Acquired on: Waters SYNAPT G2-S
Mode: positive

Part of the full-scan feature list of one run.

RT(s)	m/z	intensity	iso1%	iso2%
323	195.931	1.6e2	-	-
323	140.963	1.0e2	-	-
323	158.004	9.8e1	-	-
324	268.910	4.9e2	-	-
324	231.118	1.6e2	-	-
324	275.110	1.2e2	-	-
324	158.085	1.1e2	-	-
324	262.861	1.0e2	-	-
324	199.093	9.9e1	-	-
324	219.052	4.1e2	-	-
324	112.051	2.0e2	-	-
324	262.134	1.3e2	-	-
325	195.911	6.3e2	-	-
325	140.992	1.7e2	-	-
325	126.985	1.6e2	-	-
325	173.929	1.2e2	-	-
325	277.883	8.0e1	-	-
326	138.987	2.6e2	-	-
326	261.906	1.9e2	-	-
326	643.104	1.4e2	-	-
326	113.941	1.3e2	-	-
326	429.235	1.2e2	-	-
326	172.976	2.6e2	-	-
326	125.985	2.3e2	-	-
326	246.863	2.2e2	-	-
326	98.969	2.2e2	-	-
326	290.856	1.9e2	-	-
326	97.029	1.3e2	-	-
326	168.954	8.0e1	-	-
329	142.960	1.3e2	-	-
330	597.674	1.4e2	-	-
330	127.956	1.4e2	-	-
330	280.870	1.1e2	-	-
330	158.002	1.1e2	-	-
330	624.634	3.3e2	-	-
330	213.888	2.1e2	-	-
330	348.072	1.7e2	-	-
330	155.974	1.3e2	-	-
330	144.980	9.6e1	-	-
331	142.966	4.8e2	-	-
331	171.148	4.3e2	-	-
331	209.929	3.0e2	-	-
331	688.158	2.7e2	-	-
331	371.036	1.8e2	54	-
331	413.265	1.6e2	-	-
331	173.047	1.3e2	-	-
331	184.991	7.7e1	-	-
331	182.961	3.2e2	-	-
331	183.112	2.6e2	-	-
331	145.037	2.0e2	-	-
331	199.180	1.8e2	-	-
332	144.080	4.1e2	-	-
332	395.673	2.4e2	-	-
332	625.130	1.8e2	-	-
332	159.057	1.5e2	-	-
333	194.117	3.8e2	-	-
333	208.942	1.8e2	-	-
334	114.972	2.6e2	-	-
334	262.856	2.1e2	-	-
334	347.816	1.6e2	-	-
334	101.939	1.6e2	-	-
334	225.107	1.6e2	-	-
334	139.963	1.5e2	-	-
334	109.969	1.2e2	-	-
334	790.339	2.5e2	-	-
334	218.866	2.2e2	-	-
334	790.354	1.3e2	-	-
335	167.916	2.8e2	-	-
335	231.121	1.3e2	-	-
335	173.871	1.0e2	-	-
336	261.128	4.0e2	-	-
336	413.260	1.7e2	-	-
336	616.643	1.6e2	-	-
336	195.928	1.2e2	-	-
336	188.938	9.6e1	-	-
337	598.174	1.6e2	-	-
337	197.899	1.2e2	-	-
337	138.985	1.0e2	-	-
337	219.052	3.3e2	-	-
337	210.929	1.4e2	-	-
337	100.932	1.2e2	-	-
338	140.068	2.1e2	-	-
338	217.861	1.3e2	-	-
338	229.140	1.1e2	-	-
339	195.910	5.3e2	-	-
339	261.131	2.5e2	-	-
339	163.038	2.0e2	-	-
339	150.914	1.4e2	-	-
339	222.960	1.2e2	-	-
339	101.965	1.2e2	-	-
341	111.969	2.9e2	-	-
341	131.930	2.1e2	-	-
341	215.088	1.9e2	-	-
341	194.937	1.8e2	-	-
341	223.908	1.3e2	-	-
342	124.958	3.2e2	-	-
342	194.116	3.2e2	-	-
342	309.936	2.4e2	-	-
342	307.859	2.1e2	-	-
342	127.956	1.7e2	-	-
342	130.966	6.1e2	-	-
342	161.011	1.9e2	-	-
342	290.858	1.3e2	-	-
342	218.110	6.6e1	-	-
343	114.091	2.7e2	-	-
343	115.964	2.7e2	-	-
343	132.003	1.4e2	-	-
344	219.051	3.3e2	-	-
344	149.022	2.5e2	-	-
344	213.889	2.2e2	-	-
344	219.897	1.6e2	-	-
344	209.931	1.5e2	-	-
344	197.127	1.5e2	-	-
345	166.958	1.2e2	-	-
345	152.057	2.6e2	-	-
345	138.972	2.3e2	-	-
345	101.940	2.0e2	-	-
345	133.085	1.7e2	-	-
345	144.981	1.1e2	-	-
346	305.155	6.1e2	-	-
346	181.932	4.2e2	-	-
346	99.967	2.3e2	-	-
346	227.174	1.9e2	-	-
346	90.977	1.1e2	-	-
346	227.086	7.7e1	-	-
346	283.173	2.4e2	-	-
346	92.966	1.7e2	-	-
346	98.984	1.7e2	-	-
346	173.049	8.5e1	-	-
347	189.937	1.7e2	-	-
347	268.909	3.9e2	-	-
347	191.142	1.8e2	-	-
347	177.128	1.4e2	-	-
347	161.095	9.3e1	-	-
348	183.113	2.7e2	-	-
348	225.110	2.0e2	-	-
348	97.961	1.9e2	-	-
348	89.940	2.9e2	-	-
348	158.961	1.9e2	-	-
348	145.035	1.7e2	-	-
348	170.097	1.6e2	-	-
348	616.652	1.4e2	-	-
348	261.908	1.3e2	-	-
348	102.955	1.3e2	-	-
348	307.863	1.2e2	-	-
348	121.028	1.0e2	-	-
348	344.575	9.0e1	-	-
349	156.041	3.1e2	-	-
349	218.928	2.0e2	-	-
349	167.918	1.7e2	-	-
349	225.106	1.4e2	-	-
349	144.981	1.0e2	-	-
350	111.967	2.9e2	-	-
350	624.637	2.6e2	-	-
350	130.159	1.6e2	-	-
350	117.935	3.0e2	-	-
350	192.939	2.7e2	-	-
350	166.957	1.7e2	-	-
350	617.144	7.6e1	-	-
351	141.984	3.6e2	-	-
351	131.930	1.7e2	-	-
353	172.977	3.2e2	-	-
353	163.038	2.7e2	-	-
353	130.008	1.3e2	-	-
354	214.919	2.7e2	-	-
354	229.102	2.3e2	-	-
354	307.859	1.8e2	-	-
354	616.643	1.6e2	-	-
354	140.996	1.6e2	-	-
355	688.156	2.5e2	-	-
355	208.942	2.1e2	-	-
355	150.915	1.7e2	-	-
355	115.979	1.2e2	-	-
356	182.960	3.7e2	-	-
356	201.886	3.4e2	-	-
356	347.814	3.3e2	-	-
356	114.965	2.8e2	-	-
356	246.861	2.3e2	-	-
356	141.935	2.0e2	-	-
356	103.955	2.0e2	-	-
356	371.034	1.7e2	-	-
357	413.263	3.2e2	-	-
357	688.144	1.1e2	-	-
357	100.932	9.1e1	-	-
357	182.963	3.6e2	-	-
359	213.888	3.6e2	-	-
359	290.859	2.0e2	-	-
359	233.913	1.7e2	-	-
359	177.110	9.6e1	-	-
359	90.978	8.9e1	-	-
359	217.858	1.4e2	-	-
360	241.882	4.2e2	-	-
360	275.886	1.9e2	-	-
360	261.906	1.6e2	-	-
361	217.105	5.4e2	-	-
361	183.962	1.2e2	-	-
361	371.036	2.5e2	-	-
361	247.890	1.9e2	-	-
361	624.119	1.4e2	-	-
361	223.907	1.2e2	-	-
